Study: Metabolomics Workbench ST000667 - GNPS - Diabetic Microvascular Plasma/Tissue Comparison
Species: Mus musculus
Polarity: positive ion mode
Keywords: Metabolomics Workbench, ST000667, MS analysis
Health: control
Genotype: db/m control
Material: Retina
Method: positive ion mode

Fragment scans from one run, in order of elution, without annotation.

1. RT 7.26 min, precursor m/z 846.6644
184.074; 114
788.612; 1000
846.666; 122

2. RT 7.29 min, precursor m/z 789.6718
86.098; 28
125.001; 63
184.074; 1000
185.077; 384
524.370; 22
525.373; 27
787.081; 145

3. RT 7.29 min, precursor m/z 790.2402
125.000; 38
184.074; 1000
185.077; 170
787.090; 26

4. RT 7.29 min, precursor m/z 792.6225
184.073; 120
185.077; 36
186.077; 40
187.080; 9
637.556; 13
651.537; 165
734.570; 20
788.613; 11
790.081; 13
792.628; 1000

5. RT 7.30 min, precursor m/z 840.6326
184.073; 93
185.078; 36
186.075; 9
341.311; 8
655.560; 172
655.589; 16
656.556; 10
782.588; 8
815.582; 11
840.629; 1000

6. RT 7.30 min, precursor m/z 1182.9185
184.075; 28
627.247; 39
788.611; 1000
788.664; 29
789.607; 183
789.632; 135
790.620; 58
810.603; 44

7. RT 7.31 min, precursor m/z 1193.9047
184.074; 191
580.525; 112
720.547; 78
788.600; 431
788.634; 133
789.613; 577
810.596; 1000
811.597; 637
1064.640; 76
1193.914; 800

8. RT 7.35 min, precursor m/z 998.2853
281.049; 60
341.015; 36
355.068; 155
371.103; 203
429.088; 146
445.115; 92
503.113; 47
862.607; 33
963.250; 186
998.281; 1000

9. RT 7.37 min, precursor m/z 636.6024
59.062; 387
337.273; 40
338.267; 60
550.622; 968
561.569; 26
563.449; 52
563.484; 77
619.504; 54
619.521; 45
636.606; 1000

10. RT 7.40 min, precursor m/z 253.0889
59.064; 374
88.937; 29
114.952; 32
116.968; 730
134.978; 53
152.991; 23
195.036; 1000
253.090; 112

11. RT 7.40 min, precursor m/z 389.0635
116.968; 418
134.980; 59
152.988; 23
195.036; 1000
268.947; 20
371.053; 228
389.064; 73

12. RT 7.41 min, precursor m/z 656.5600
268.983; 66
285.129; 34
299.027; 52
309.039; 70
327.039; 54
383.241; 20
397.295; 60
591.387; 459
621.436; 50
656.562; 1000

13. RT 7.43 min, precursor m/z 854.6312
655.560; 1000
660.640; 59
671.611; 96
791.526; 60
791.553; 63
794.629; 75
795.591; 89
795.617; 150
796.580; 781
796.637; 52

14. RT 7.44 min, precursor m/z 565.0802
116.969; 47
161.096; 68
165.051; 31
195.036; 249
203.108; 29
217.156; 35
329.006; 163
371.054; 1000
529.464; 112
565.078; 69

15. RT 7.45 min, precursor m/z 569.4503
217.014; 8
265.265; 90
266.279; 9
448.993; 169
509.027; 50
511.299; 38
550.535; 65
551.551; 104
569.455; 1000

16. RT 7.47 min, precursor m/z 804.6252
184.075; 172
237.093; 47
392.293; 455
413.304; 1000
536.315; 126
605.544; 151
663.564; 387
746.544; 64
746.599; 288
802.050; 31

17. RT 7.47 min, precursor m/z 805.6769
184.073; 275
392.291; 25
393.290; 17
413.304; 41
414.309; 45
606.551; 10
664.573; 31
747.593; 27
805.672; 1000

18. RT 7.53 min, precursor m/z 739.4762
116.969; 84
195.037; 1000
367.193; 688
423.224; 178
488.988; 41
545.502; 152
624.534; 93
642.506; 71
679.463; 476
737.160; 50

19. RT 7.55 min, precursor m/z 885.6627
59.063; 62
691.513; 54
691.604; 32
700.535; 111
822.525; 47
825.449; 35
825.505; 181
827.595; 12
827.657; 47
885.672; 1000

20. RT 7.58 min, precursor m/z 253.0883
59.063; 357
88.938; 27
114.952; 28
116.969; 736
134.979; 65
152.990; 26
195.036; 1000
253.089; 107

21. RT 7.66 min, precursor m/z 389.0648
116.968; 283
134.978; 40
152.989; 26
195.036; 1000
329.012; 29
371.050; 204
389.061; 99

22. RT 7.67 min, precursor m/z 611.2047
221.082; 127
222.084; 157
267.995; 120
281.052; 118
282.051; 141
313.272; 158
355.068; 710
356.070; 1000
400.989; 116
575.504; 243

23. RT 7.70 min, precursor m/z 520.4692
107.049; 243
149.060; 491
163.110; 141
167.068; 267
219.178; 52
391.321; 820
447.387; 1000
503.434; 76
503.451; 42
520.472; 637

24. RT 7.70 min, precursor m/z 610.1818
221.084; 85
266.995; 49
281.047; 86
339.286; 39
355.068; 369
355.087; 75
400.994; 117
575.503; 40
577.136; 44
610.182; 1000

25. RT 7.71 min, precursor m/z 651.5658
59.063; 683
60.066; 73
253.082; 21
575.563; 64
651.565; 1000

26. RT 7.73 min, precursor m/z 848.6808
184.072; 122
790.625; 1000

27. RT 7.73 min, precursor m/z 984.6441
184.072; 69
789.622; 69
789.673; 28
790.621; 1000
790.680; 83
924.586; 60
984.644; 448

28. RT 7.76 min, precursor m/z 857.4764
116.969; 38
134.980; 26
195.036; 645
655.551; 19
655.573; 39
663.581; 68
779.551; 32
857.478; 1000

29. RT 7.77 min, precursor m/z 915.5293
59.062; 76
195.035; 114
253.092; 319
721.506; 1000
855.497; 33
855.582; 33
857.448; 33
915.532; 72

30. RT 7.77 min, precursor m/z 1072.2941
341.021; 51
355.068; 179
371.103; 152
429.091; 95
445.120; 190
503.109; 40
519.137; 38
815.231; 32
1037.272; 134
1072.304; 1000

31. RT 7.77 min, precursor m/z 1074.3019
355.066; 61
356.071; 84
357.070; 60
371.097; 156
372.097; 72
431.097; 66
445.115; 64
447.101; 90
1039.264; 124
1074.300; 1000

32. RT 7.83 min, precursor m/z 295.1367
59.063; 22
88.937; 28
114.954; 33
116.969; 514
134.980; 96
152.988; 41
195.036; 845
196.037; 26
237.083; 1000

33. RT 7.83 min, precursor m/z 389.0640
116.968; 344
134.980; 43
195.036; 1000
371.054; 231
389.064; 77

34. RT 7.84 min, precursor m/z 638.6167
59.064; 128
313.263; 163
314.276; 404
315.278; 284
364.288; 319
365.298; 291
603.531; 598
621.317; 102
621.535; 442
638.614; 1000

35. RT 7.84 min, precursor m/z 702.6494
59.063; 837
60.068; 126
419.259; 83
531.477; 187
700.355; 376
702.643; 1000

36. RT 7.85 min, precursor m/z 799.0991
217.019; 553
411.047; 1000
587.065; 79
605.057; 61
605.082; 256
780.685; 76

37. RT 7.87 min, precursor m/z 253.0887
59.063; 405
88.937; 22
114.954; 22
116.968; 704
134.980; 54
152.989; 26
195.037; 1000
253.089; 103

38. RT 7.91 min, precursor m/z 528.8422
366.021; 28
367.195; 1000
491.257; 28
493.404; 32
507.351; 382
511.470; 64
528.836; 384

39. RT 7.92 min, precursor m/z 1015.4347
609.051; 256
803.090; 293
821.611; 594
832.624; 168
926.524; 315
944.497; 239
955.601; 320
956.615; 480
993.658; 163
994.719; 1000

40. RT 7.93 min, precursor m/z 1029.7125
184.075; 68
857.638; 94
981.635; 114
1018.715; 1000
1019.726; 40
1020.720; 29
1021.738; 32
1029.715; 111

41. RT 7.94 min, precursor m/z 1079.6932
184.074; 30
1020.731; 149
1021.729; 1000
1079.704; 45

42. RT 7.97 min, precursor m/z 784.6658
264.268; 212
309.280; 112
586.589; 113
588.608; 25
604.601; 369
622.609; 40
643.599; 97
725.500; 29
766.649; 1000
784.659; 780

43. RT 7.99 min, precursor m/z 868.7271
184.074; 271
630.614; 45
661.613; 48
683.600; 100
792.657; 106
792.695; 85
808.521; 53
810.608; 344
810.696; 73
868.732; 1000

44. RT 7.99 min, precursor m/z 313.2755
59.062; 31
62.989; 76
91.057; 705
105.032; 21
121.029; 75
149.022; 1000
205.086; 125
226.992; 178
296.197; 70
313.277; 905

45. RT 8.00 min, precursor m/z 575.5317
59.063; 216
59.071; 36
412.068; 79
502.465; 33
551.636; 23
575.523; 1000

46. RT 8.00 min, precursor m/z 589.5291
59.063; 182
315.272; 27
316.275; 148
395.074; 89
395.088; 38
516.462; 103
528.925; 35
554.502; 206
554.520; 36
589.529; 1000

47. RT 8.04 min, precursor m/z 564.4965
193.120; 403
221.119; 267
277.180; 504
491.409; 250
519.462; 303
519.486; 201
529.456; 306
547.465; 618
547.483; 264
564.504; 1000

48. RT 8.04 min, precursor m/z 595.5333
252.269; 30
264.267; 310
265.272; 246
282.285; 31
283.284; 33
292.300; 93
293.302; 96
559.558; 99
576.565; 43
577.571; 1000

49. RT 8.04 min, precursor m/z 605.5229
59.063; 132
217.018; 1000
264.268; 31
411.042; 842
507.387; 65
517.468; 44
605.520; 664

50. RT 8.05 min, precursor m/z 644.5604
293.227; 213
311.235; 535
385.265; 271
387.279; 736
571.540; 264
609.517; 749
616.574; 274
627.525; 518
642.590; 210
644.570; 1000

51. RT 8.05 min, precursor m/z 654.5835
59.063; 563
60.067; 65
264.276; 21
578.582; 53
637.622; 57
654.581; 1000

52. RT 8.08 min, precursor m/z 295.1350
114.955; 23
116.968; 608
134.980; 76
152.990; 46
195.036; 1000
237.083; 962
295.133; 28

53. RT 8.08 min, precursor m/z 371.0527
59.062; 117
116.967; 425
195.036; 1000
311.001; 365
329.007; 423
371.050; 696

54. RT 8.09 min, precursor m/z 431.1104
116.970; 161
134.981; 39
195.036; 622
237.083; 1000
289.024; 22
349.047; 32
431.109; 146

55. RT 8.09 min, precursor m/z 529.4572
85.106; 156
195.036; 118
217.011; 124
219.172; 1000
235.169; 518
333.192; 205
335.125; 206
367.191; 431
427.008; 349
448.991; 179

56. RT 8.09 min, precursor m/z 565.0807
116.970; 32
195.036; 223
268.950; 29
310.998; 55
329.010; 148
371.053; 1000
565.073; 113

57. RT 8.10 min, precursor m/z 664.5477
161.097; 190
203.106; 229
341.303; 622
342.309; 1000
343.311; 538
362.277; 256
473.398; 366
529.459; 528
629.539; 261
647.546; 632

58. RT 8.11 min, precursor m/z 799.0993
217.017; 580
411.046; 1000
587.063; 42
605.072; 288
781.088; 28
799.106; 205

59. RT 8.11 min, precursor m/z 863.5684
195.036; 67
217.018; 76
667.531; 55
668.525; 335
669.531; 1000
759.438; 23
803.466; 27
803.561; 54
812.043; 23
863.556; 397

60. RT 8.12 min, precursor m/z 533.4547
57.074; 137
141.059; 32
179.107; 267
195.037; 38
263.163; 280
449.394; 199
533.449; 1000

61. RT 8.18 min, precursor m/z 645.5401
189.162; 16
203.179; 34
245.231; 24
269.224; 72
287.237; 120
341.303; 208
361.275; 50
627.519; 32
627.546; 30
645.538; 1000

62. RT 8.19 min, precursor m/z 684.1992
207.031; 17
221.084; 52
266.997; 19
281.054; 29
341.016; 191
355.067; 121
359.026; 32
400.980; 26
429.087; 283
684.199; 1000

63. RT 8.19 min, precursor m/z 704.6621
59.063; 224
60.068; 11
262.252; 16
495.388; 6
610.580; 9
628.598; 51
702.340; 10
702.356; 5
704.661; 1000

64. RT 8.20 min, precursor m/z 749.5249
217.005; 21
217.017; 21
218.018; 28
667.528; 1000
689.513; 50
749.532; 316

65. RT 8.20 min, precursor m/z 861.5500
217.016; 80
667.526; 1000
667.605; 32
861.560; 163

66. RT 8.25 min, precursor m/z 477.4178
107.049; 537
149.059; 350
150.064; 402
151.065; 403
206.126; 262
207.129; 157
420.346; 561
421.354; 1000
421.373; 150
477.412; 717

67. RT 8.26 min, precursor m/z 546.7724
133.089; 126
161.096; 81
205.083; 65
219.098; 94
219.174; 108
261.151; 224
276.168; 295
276.191; 75
487.445; 100
529.462; 1000

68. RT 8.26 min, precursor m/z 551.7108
107.050; 113
149.060; 232
150.063; 260
151.066; 132
420.355; 119
421.357; 559
422.362; 632
477.420; 376
478.423; 1000
534.484; 166

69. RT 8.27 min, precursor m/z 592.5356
59.063; 299
60.069; 76
150.063; 66
167.070; 87
420.348; 175
476.395; 59
476.426; 117
532.467; 83
534.356; 207
592.537; 1000

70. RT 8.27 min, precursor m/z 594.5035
161.096; 320
203.106; 273
217.159; 118
309.325; 90
310.315; 250
311.313; 212
328.341; 59
473.397; 374
529.461; 1000
545.449; 78

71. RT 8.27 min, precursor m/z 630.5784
55.058; 9
83.086; 11
100.113; 300
317.138; 24
557.517; 19
595.526; 54
630.583; 1000

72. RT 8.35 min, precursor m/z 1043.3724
184.075; 274
859.662; 888
983.646; 812
984.653; 211
984.671; 317
1020.728; 419
1020.763; 215
1021.744; 1000
1022.719; 882
1022.762; 796

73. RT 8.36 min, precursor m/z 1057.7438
184.074; 58
885.670; 83
999.755; 34
1009.659; 112
1046.752; 1000
1047.756; 42
1048.759; 31
1049.750; 21
1057.743; 116

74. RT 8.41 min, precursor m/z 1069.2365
863.688; 56
885.668; 1000
886.673; 108
1009.660; 934
1010.664; 148
1065.295; 47
1069.238; 193

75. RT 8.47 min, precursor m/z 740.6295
439.342; 41
453.358; 20
467.371; 489
495.409; 19
551.504; 232
565.523; 65
599.512; 33
625.504; 31
625.524; 16
740.638; 1000

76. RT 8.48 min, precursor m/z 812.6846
264.269; 185
341.300; 74
511.399; 179
614.618; 82
627.532; 861
632.628; 276
632.657; 91
777.634; 67
794.682; 932
812.692; 1000

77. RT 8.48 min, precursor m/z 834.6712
184.073; 121
207.997; 17
640.581; 16
649.518; 18
670.613; 22
672.634; 11
790.459; 10
831.955; 10
832.032; 13
834.679; 1000

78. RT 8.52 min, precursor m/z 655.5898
59.062; 829
269.231; 201
311.236; 375
355.283; 175
356.287; 196
384.319; 208
385.281; 250
410.347; 205
550.489; 437
637.629; 1000

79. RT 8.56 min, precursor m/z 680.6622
59.062; 194
407.315; 23
439.207; 24
495.263; 102
551.332; 96
575.510; 26
604.597; 36
607.388; 177
663.451; 471
680.661; 1000

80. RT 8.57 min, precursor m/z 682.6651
59.063; 209
411.337; 46
496.272; 43
497.269; 45
553.335; 119
609.395; 177
624.396; 42
664.628; 61
665.460; 574
682.663; 1000

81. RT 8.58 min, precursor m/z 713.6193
59.064; 234
519.262; 43
519.463; 22
519.512; 22
713.614; 1000

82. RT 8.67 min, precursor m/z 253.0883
59.063; 375
88.938; 30
114.953; 24
116.968; 702
134.979; 60
152.989; 21
195.036; 1000
253.089; 112

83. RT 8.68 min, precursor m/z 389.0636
116.968; 286
134.978; 43
152.990; 28
195.036; 1000
371.055; 222
389.063; 70

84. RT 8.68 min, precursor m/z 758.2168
221.084; 35
281.051; 135
299.061; 39
326.963; 16
341.020; 74
355.069; 69
415.037; 48
429.089; 88
503.109; 130
758.220; 1000

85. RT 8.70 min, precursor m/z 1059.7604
184.073; 58
887.682; 41
1000.770; 72
1001.774; 1000
1011.685; 37
1022.764; 36
1048.770; 433

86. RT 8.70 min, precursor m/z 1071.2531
865.707; 43
887.686; 1000
888.697; 101
1011.679; 934
1012.684; 119
1048.767; 109
1049.778; 156
1050.779; 45
1071.253; 202

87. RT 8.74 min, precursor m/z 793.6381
59.063; 30
184.072; 13
608.548; 14
608.578; 14
631.598; 18
651.535; 27
652.535; 268
734.558; 13
735.572; 88
793.644; 1000

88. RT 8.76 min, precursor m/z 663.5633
59.064; 208
455.008; 37
495.237; 28
495.271; 217
526.217; 24
551.327; 69
551.351; 35
581.482; 36
607.395; 220
663.563; 1000

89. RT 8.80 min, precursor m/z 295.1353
116.968; 602
134.978; 65
152.991; 53
195.035; 914
237.083; 1000
295.133; 44

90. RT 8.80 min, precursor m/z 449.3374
59.063; 1000
116.965; 284
195.025; 92
195.040; 207
196.036; 207
253.089; 157
278.986; 220
344.197; 122
391.054; 130
449.332; 348

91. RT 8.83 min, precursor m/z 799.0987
217.018; 479
411.043; 1000
587.064; 57
605.070; 292
799.101; 144

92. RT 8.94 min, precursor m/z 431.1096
116.968; 194
134.979; 32
195.036; 731
237.082; 1000
431.114; 97

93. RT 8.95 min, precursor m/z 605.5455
177.130; 22
217.017; 666
217.106; 46
263.167; 23
264.161; 38
411.045; 798
446.396; 57
503.451; 91
563.465; 106
605.548; 1000

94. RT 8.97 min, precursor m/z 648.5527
161.096; 251
165.054; 39
203.106; 278
217.157; 64
221.116; 81
473.396; 540
529.458; 1000
545.451; 276
546.456; 65
648.555; 562

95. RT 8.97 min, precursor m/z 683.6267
59.062; 109
383.323; 65
384.325; 78
410.334; 67
577.531; 111
578.516; 194
625.378; 50
665.659; 398
666.448; 68
683.617; 1000

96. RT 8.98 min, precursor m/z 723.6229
59.066; 192
335.213; 126
580.355; 166
607.395; 113
608.571; 284
705.230; 244
705.520; 183
706.499; 1000
706.540; 61
723.633; 950

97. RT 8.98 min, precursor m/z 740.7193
59.061; 49
59.067; 29
339.289; 91
467.368; 126
481.410; 65
625.482; 49
625.508; 61
682.641; 51
705.651; 78
740.713; 1000

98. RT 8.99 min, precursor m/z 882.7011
59.063; 58
688.670; 107
697.485; 32
697.518; 214
795.492; 42
819.686; 34
822.549; 17
824.644; 26
824.667; 14
882.702; 1000

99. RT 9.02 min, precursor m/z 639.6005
59.063; 131
59.070; 19
339.283; 47
581.342; 61
639.598; 1000

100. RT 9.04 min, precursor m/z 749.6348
59.063; 149
217.019; 78
497.290; 118
531.483; 35
555.397; 36
634.562; 38
689.508; 60
691.306; 265
691.337; 40
749.630; 1000
